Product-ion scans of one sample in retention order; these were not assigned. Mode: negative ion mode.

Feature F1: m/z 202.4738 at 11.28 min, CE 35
MZ: [68.996, 99.926, 100.926, 100.933, 108.991, 116.928, 116.995, 117.928, 154.992, 182.987]
rel_int: [7, 16, 10, 20, 5, 100, 40, 15, 13, 28]

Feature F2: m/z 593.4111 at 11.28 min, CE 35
MZ: [163.131, 218.935, 321.192, 402.978, 547.400, 552.207]
rel_int: [54, 56, 77, 55, 100, 64]

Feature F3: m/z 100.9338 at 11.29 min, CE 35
MZ: [58.029, 65.882, 73.891, 84.931]
rel_int: [12, 6, 6, 100]

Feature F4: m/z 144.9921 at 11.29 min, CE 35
MZ: [83.931, 99.926, 100.933, 116.928]
rel_int: [3, 11, 100, 3]

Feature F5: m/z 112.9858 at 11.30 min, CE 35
MZ: [68.995, 112.985]
rel_int: [100, 3]

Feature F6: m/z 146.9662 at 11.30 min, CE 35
MZ: [61.988, 68.995, 84.938, 100.933, 101.924, 102.932, 102.937]
rel_int: [100, 3, 3, 8, 2, 22, 4]

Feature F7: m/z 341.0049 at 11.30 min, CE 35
MZ: [216.989, 236.995, 252.989, 254.985, 257.001, 280.984, 300.990, 320.977, 320.997, 341.004]
rel_int: [100, 76, 15, 19, 22, 26, 30, 21, 23, 26]

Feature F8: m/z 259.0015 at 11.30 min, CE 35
MZ: [68.995, 154.992, 174.998, 175.134, 190.992, 192.989, 195.006, 218.987, 238.993, 239.832]
rel_int: [11, 100, 71, 10, 18, 24, 14, 14, 15, 10]

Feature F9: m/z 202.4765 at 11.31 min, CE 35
MZ: [75.005, 99.925, 100.926, 100.933, 116.928, 116.995, 117.928, 154.992, 163.200, 182.987]
rel_int: [5, 19, 6, 14, 100, 36, 16, 13, 5, 25]

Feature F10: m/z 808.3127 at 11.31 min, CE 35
MZ: [99.913, 141.967, 198.796, 234.247, 310.047, 331.070, 605.588]
rel_int: [49, 59, 66, 93, 100, 88, 86]

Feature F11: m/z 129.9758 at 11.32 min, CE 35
MZ: [61.988]
rel_int: [100]

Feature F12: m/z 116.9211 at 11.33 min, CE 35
MZ: [99.925, 100.926]
rel_int: [100, 8]

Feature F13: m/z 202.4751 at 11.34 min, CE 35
MZ: [61.988, 75.005, 99.926, 100.933, 116.928, 116.995, 117.928, 128.924, 154.992, 182.987]
rel_int: [6, 6, 19, 14, 100, 38, 16, 5, 13, 25]

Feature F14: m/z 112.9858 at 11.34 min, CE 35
MZ: [68.995, 112.985]
rel_int: [100, 3]

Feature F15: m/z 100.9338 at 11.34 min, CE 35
MZ: [83.931, 100.933]
rel_int: [42, 100]

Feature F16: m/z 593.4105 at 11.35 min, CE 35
MZ: [117.856, 201.892, 216.989, 250.992, 264.793, 303.180, 368.997, 547.402, 561.692, 568.410]
rel_int: [43, 32, 40, 38, 35, 48, 32, 100, 39, 34]

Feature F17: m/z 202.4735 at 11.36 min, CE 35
MZ: [81.944, 99.925, 100.926, 100.933, 116.928, 116.995, 117.928, 144.885, 154.992, 182.987]
rel_int: [4, 17, 5, 9, 100, 31, 19, 4, 14, 21]

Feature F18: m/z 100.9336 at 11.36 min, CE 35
MZ: [62.171, 66.886, 68.417, 84.931]
rel_int: [6, 6, 7, 100]

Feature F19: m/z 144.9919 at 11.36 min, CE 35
MZ: [83.930, 99.925, 100.933, 115.920, 116.928]
rel_int: [3, 11, 100, 3, 4]

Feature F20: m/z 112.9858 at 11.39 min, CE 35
MZ: [68.995, 112.985]
rel_int: [100, 3]

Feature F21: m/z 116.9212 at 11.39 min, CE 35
MZ: [99.925, 100.926]
rel_int: [100, 7]

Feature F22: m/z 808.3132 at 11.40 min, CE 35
MZ: [91.000, 169.143, 224.923, 309.821, 333.194, 349.277, 534.791, 633.562, 734.960]
rel_int: [34, 58, 74, 82, 72, 75, 74, 100, 73]

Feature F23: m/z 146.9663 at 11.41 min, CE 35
MZ: [61.988, 68.995, 84.938, 100.933, 101.924, 102.932, 102.938]
rel_int: [100, 3, 2, 7, 3, 22, 5]

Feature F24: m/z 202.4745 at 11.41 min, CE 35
MZ: [79.957, 99.925, 100.926, 100.933, 108.990, 116.928, 116.995, 117.928, 154.992, 182.987]
rel_int: [4, 19, 9, 11, 6, 100, 47, 15, 14, 22]

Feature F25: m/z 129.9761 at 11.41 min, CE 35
MZ: [61.988]
rel_int: [100]

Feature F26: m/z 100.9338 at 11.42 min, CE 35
MZ: [83.930, 100.933]
rel_int: [47, 100]

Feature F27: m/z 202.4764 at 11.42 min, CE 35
MZ: [75.005, 99.925, 100.926, 100.933, 108.990, 116.928, 116.995, 117.928, 154.992, 182.987]
rel_int: [6, 21, 6, 10, 5, 100, 32, 15, 6, 16]

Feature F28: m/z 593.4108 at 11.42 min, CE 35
MZ: [83.077, 122.934, 191.942, 293.862, 303.181, 321.191, 395.408, 410.389, 541.386, 547.403]
rel_int: [20, 21, 26, 23, 24, 24, 23, 26, 23, 100]

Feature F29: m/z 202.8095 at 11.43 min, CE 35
MZ: [66.999, 82.866, 88.075, 100.933, 108.990, 116.995, 117.928, 150.144, 154.992, 182.987]
rel_int: [11, 10, 11, 27, 11, 100, 28, 9, 39, 46]

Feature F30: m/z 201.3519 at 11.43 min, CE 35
MZ: [92.995, 99.925, 116.928, 116.996, 132.990, 140.995, 160.985, 161.001, 180.991, 181.008]
rel_int: [4, 52, 100, 4, 6, 4, 9, 5, 9, 4]

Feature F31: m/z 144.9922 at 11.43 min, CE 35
MZ: [83.931, 99.926, 100.933, 116.928]
rel_int: [3, 12, 100, 4]

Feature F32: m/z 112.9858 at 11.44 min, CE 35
MZ: [68.995, 112.985]
rel_int: [100, 3]

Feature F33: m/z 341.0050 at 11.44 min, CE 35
MZ: [216.989, 236.995, 252.990, 254.986, 257.002, 280.984, 300.991, 320.978, 320.997, 341.004]
rel_int: [100, 73, 16, 25, 18, 23, 21, 14, 22, 16]

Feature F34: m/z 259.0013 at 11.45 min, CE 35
MZ: [68.995, 92.995, 154.992, 174.998, 190.992, 192.989, 195.006, 218.987, 238.993, 258.999]
rel_int: [16, 10, 100, 86, 19, 22, 18, 11, 31, 20]

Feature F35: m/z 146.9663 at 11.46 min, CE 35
MZ: [61.988, 68.995, 100.933, 101.924, 102.932, 102.937]
rel_int: [100, 2, 7, 2, 19, 5]

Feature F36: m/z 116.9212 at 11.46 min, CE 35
MZ: [99.925, 100.925]
rel_int: [100, 9]

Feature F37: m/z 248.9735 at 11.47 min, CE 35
MZ: [112.985, 114.949, 116.995, 140.995, 164.997, 182.987, 185.003, 188.996, 228.989, 248.973]
rel_int: [23, 6, 12, 7, 9, 6, 6, 7, 17, 100]

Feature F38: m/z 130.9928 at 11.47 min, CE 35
MZ: [52.942, 61.988, 68.998, 87.045, 90.918, 97.931, 98.939, 108.927, 113.926, 130.992]
rel_int: [6, 13, 10, 24, 7, 24, 53, 7, 100, 29]

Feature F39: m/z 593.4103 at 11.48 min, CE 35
MZ: [247.776, 289.007, 303.179, 312.841, 314.986, 331.220, 389.877, 484.879, 538.865, 547.403]
rel_int: [28, 24, 29, 27, 34, 27, 35, 25, 25, 100]

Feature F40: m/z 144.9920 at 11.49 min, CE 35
MZ: [83.931, 99.926, 100.933, 116.928]
rel_int: [3, 11, 100, 4]

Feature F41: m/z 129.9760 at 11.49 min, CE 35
MZ: [61.988]
rel_int: [100]

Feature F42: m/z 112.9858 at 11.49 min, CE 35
MZ: [68.995, 112.985]
rel_int: [100, 3]

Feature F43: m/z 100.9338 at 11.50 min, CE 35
MZ: [83.930, 100.933]
rel_int: [42, 100]

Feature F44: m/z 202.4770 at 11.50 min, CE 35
MZ: [92.995, 99.925, 100.925, 100.933, 116.928, 116.995, 117.928, 128.970, 154.992, 182.987]
rel_int: [5, 17, 11, 13, 100, 40, 12, 4, 5, 20]

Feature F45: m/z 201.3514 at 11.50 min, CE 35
MZ: [92.996, 94.993, 99.926, 100.926, 104.995, 116.928, 132.990, 152.996, 160.985, 180.991]
rel_int: [4, 3, 54, 5, 4, 100, 10, 4, 7, 11]

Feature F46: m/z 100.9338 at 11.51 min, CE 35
MZ: [61.961, 61.968, 62.084, 83.930, 84.931]
rel_int: [4, 4, 5, 7, 100]

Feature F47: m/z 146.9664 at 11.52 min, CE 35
MZ: [61.988, 68.995, 100.933, 101.924, 102.932, 102.937]
rel_int: [100, 2, 5, 2, 18, 4]

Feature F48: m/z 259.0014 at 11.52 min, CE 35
MZ: [92.995, 132.990, 154.992, 174.998, 190.992, 192.989, 198.982, 230.987, 238.993, 258.999]
rel_int: [12, 12, 100, 77, 14, 23, 11, 11, 12, 14]

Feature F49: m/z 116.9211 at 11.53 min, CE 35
MZ: [99.925, 100.925]
rel_int: [100, 9]

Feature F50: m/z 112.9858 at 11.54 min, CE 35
MZ: [68.995, 112.985]
rel_int: [100, 3]

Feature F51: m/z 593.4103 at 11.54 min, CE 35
MZ: [87.893, 124.927, 143.011, 295.978, 303.181, 321.191, 409.899, 547.402]
rel_int: [26, 25, 24, 29, 41, 71, 30, 100]

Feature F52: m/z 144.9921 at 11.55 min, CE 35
MZ: [83.930, 99.925, 100.933, 116.928]
rel_int: [3, 12, 100, 4]

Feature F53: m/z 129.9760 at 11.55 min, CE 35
MZ: [61.988]
rel_int: [100]

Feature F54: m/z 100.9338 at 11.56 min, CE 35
MZ: [83.931, 100.933]
rel_int: [43, 100]

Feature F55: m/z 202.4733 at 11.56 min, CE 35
MZ: [75.005, 99.925, 100.926, 100.933, 108.990, 116.928, 116.995, 117.928, 154.992, 182.987]
rel_int: [6, 18, 5, 13, 4, 100, 35, 14, 14, 17]

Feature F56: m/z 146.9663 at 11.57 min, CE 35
MZ: [61.988, 100.933, 102.932, 102.937]
rel_int: [100, 5, 15, 3]

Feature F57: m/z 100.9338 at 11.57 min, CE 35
MZ: [57.066, 58.029, 75.097, 83.931, 84.931]
rel_int: [5, 5, 4, 6, 100]

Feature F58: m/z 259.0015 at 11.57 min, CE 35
MZ: [68.995, 127.000, 154.992, 174.998, 190.992, 192.989, 195.005, 218.987, 238.994, 259.000]
rel_int: [12, 11, 100, 82, 20, 30, 14, 13, 19, 21]

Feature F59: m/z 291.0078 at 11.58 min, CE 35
MZ: [92.995, 116.995, 166.992, 186.998, 204.989, 207.004, 230.987, 250.994, 270.980, 291.007]
rel_int: [12, 35, 54, 100, 22, 46, 12, 20, 29, 16]

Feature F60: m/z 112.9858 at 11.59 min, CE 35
MZ: [68.995, 112.985]
rel_int: [100, 3]

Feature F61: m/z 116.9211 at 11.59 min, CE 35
MZ: [99.925, 100.926]
rel_int: [100, 9]

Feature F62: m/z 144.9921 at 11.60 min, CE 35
MZ: [83.931, 99.926, 100.933, 116.928]
rel_int: [3, 11, 100, 4]

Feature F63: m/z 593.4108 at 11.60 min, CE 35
MZ: [110.079, 112.981, 115.044, 121.873, 151.151, 186.220, 321.192, 336.238, 362.950, 547.401]
rel_int: [25, 25, 26, 26, 25, 25, 35, 28, 26, 100]

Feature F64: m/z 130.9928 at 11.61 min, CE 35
MZ: [61.988, 68.998, 69.926, 74.875, 87.045, 97.931, 98.939, 113.926, 130.992]
rel_int: [17, 13, 5, 6, 28, 19, 56, 100, 53]

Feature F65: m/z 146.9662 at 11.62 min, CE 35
MZ: [61.988, 100.933, 102.932, 102.938]
rel_int: [100, 3, 11, 3]

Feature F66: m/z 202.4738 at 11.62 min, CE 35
MZ: [75.005, 99.925, 100.926, 100.933, 108.990, 116.928, 116.995, 117.928, 154.992, 182.987]
rel_int: [7, 19, 7, 8, 6, 100, 35, 15, 15, 14]

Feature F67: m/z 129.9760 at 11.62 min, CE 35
MZ: [61.988]
rel_int: [100]

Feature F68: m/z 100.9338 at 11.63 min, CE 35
MZ: [83.930, 100.933]
rel_int: [37, 100]

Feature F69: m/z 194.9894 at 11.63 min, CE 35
MZ: [99.005, 116.995, 127.000, 128.996, 130.992, 154.992, 175.000, 176.895, 177.902, 194.990]
rel_int: [3, 5, 2, 3, 100, 3, 2, 4, 3, 3]

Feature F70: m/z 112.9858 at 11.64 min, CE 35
MZ: [68.995, 112.985]
rel_int: [100, 3]

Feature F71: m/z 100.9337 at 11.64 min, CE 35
MZ: [61.995, 83.931, 84.931]
rel_int: [5, 5, 100]

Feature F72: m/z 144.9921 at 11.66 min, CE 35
MZ: [83.931, 99.925, 100.933, 116.928]
rel_int: [3, 11, 100, 4]

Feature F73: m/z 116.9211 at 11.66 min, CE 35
MZ: [99.925, 100.925]
rel_int: [100, 9]

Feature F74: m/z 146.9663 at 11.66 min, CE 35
MZ: [61.988, 100.933, 102.932]
rel_int: [100, 3, 8]

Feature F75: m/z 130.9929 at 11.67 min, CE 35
MZ: [61.988, 68.998, 80.968, 87.045, 97.931, 98.939, 113.926, 130.992]
rel_int: [27, 14, 6, 38, 33, 55, 100, 72]

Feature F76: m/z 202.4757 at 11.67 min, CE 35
MZ: [75.005, 99.925, 100.926, 100.933, 108.990, 116.928, 116.995, 117.928, 154.992, 182.987]
rel_int: [11, 14, 7, 8, 9, 100, 42, 14, 12, 20]

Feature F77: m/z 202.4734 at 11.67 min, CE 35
MZ: [75.005, 99.925, 100.926, 100.933, 108.990, 116.928, 116.995, 117.928, 154.992, 182.987]
rel_int: [8, 17, 8, 6, 12, 100, 38, 14, 11, 17]

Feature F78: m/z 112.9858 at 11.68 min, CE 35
MZ: [68.995, 112.985]
rel_int: [100, 3]

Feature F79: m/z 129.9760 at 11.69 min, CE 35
MZ: [61.988]
rel_int: [100]

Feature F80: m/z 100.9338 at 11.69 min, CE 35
MZ: [83.931, 100.933]
rel_int: [39, 100]

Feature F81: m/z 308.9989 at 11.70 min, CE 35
MZ: [154.992, 204.989, 224.995, 228.990, 240.989, 242.987, 245.003, 268.984, 288.991, 308.999]
rel_int: [6, 100, 39, 7, 9, 6, 5, 16, 13, 21]

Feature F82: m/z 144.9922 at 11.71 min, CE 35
MZ: [80.995, 83.931, 99.926, 100.933, 116.928]
rel_int: [3, 3, 12, 100, 3]

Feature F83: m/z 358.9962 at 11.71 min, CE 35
MZ: [92.995, 204.989, 254.986, 274.992, 278.987, 290.986, 298.993, 318.981, 338.987, 358.995]
rel_int: [13, 12, 100, 23, 11, 15, 9, 25, 20, 38]

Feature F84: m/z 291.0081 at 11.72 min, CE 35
MZ: [92.995, 116.995, 154.992, 166.992, 186.998, 202.992, 204.989, 207.005, 270.981, 291.008]
rel_int: [18, 37, 11, 74, 100, 15, 15, 31, 18, 14]

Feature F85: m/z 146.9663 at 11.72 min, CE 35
MZ: [61.988, 102.932]
rel_int: [100, 5]

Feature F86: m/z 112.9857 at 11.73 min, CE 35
MZ: [68.995, 112.985]
rel_int: [100, 3]

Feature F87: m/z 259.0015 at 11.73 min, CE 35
MZ: [142.992, 154.992, 174.998, 190.992, 192.989, 195.005, 196.984, 218.987, 238.994, 259.002]
rel_int: [10, 100, 70, 12, 19, 13, 12, 12, 12, 17]

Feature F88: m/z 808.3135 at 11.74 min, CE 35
MZ: [101.997, 127.092, 166.798, 208.240, 373.954, 506.656, 537.431, 739.448]
rel_int: [50, 57, 74, 71, 82, 85, 100, 93]

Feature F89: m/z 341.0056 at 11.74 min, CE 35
MZ: [199.006, 216.989, 236.995, 252.989, 254.986, 257.002, 280.984, 300.991, 320.978, 341.005]
rel_int: [15, 100, 65, 13, 12, 19, 16, 17, 11, 19]

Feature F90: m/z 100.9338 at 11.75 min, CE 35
MZ: [83.930, 100.933]
rel_int: [41, 100]

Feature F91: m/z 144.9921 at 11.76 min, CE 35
MZ: [80.995, 83.930, 99.925, 100.933, 116.928]
rel_int: [5, 3, 11, 100, 3]

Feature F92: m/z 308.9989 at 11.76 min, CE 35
MZ: [96.960, 154.992, 204.989, 224.995, 228.990, 240.989, 245.002, 268.985, 288.991, 308.999]
rel_int: [7, 7, 100, 30, 6, 12, 10, 15, 14, 22]

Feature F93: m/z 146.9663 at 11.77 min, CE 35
MZ: [61.988, 102.932]
rel_int: [100, 2]

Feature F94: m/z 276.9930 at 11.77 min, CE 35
MZ: [116.995, 144.990, 164.996, 192.989, 212.996, 216.989, 228.990, 236.996, 256.985, 276.992]
rel_int: [8, 7, 9, 100, 17, 13, 9, 8, 15, 24]

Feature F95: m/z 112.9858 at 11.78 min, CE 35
MZ: [68.995, 112.985]
rel_int: [100, 3]

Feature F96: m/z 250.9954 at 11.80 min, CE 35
MZ: [68.995, 92.995, 108.990, 116.995, 158.987, 182.987, 186.982, 210.982, 230.988, 250.994]
rel_int: [14, 12, 26, 25, 13, 22, 28, 34, 23, 100]

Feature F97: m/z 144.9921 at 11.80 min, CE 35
MZ: [80.995, 83.931, 99.925, 100.933, 116.928]
rel_int: [9, 3, 12, 100, 4]

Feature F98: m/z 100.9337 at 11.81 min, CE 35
MZ: [57.034, 83.930, 100.933]
rel_int: [1, 40, 100]

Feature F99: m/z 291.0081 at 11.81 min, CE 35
MZ: [92.995, 116.995, 130.992, 166.992, 186.999, 204.989, 207.005, 270.981, 271.000, 291.008]
rel_int: [21, 39, 19, 70, 100, 24, 40, 26, 15, 16]

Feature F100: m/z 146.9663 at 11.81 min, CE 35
MZ: [61.988]
rel_int: [100]

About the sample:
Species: Homo sapiens
Acquired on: Thermo Orbitrap Fusion Lumos Tribrid
Run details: method: reversed-phase negative mode; material: pre-infusion CD19 CAR-T cells; clinical group: leukemia; outcome: Long term responders; sample source: CAR-T cells
Study: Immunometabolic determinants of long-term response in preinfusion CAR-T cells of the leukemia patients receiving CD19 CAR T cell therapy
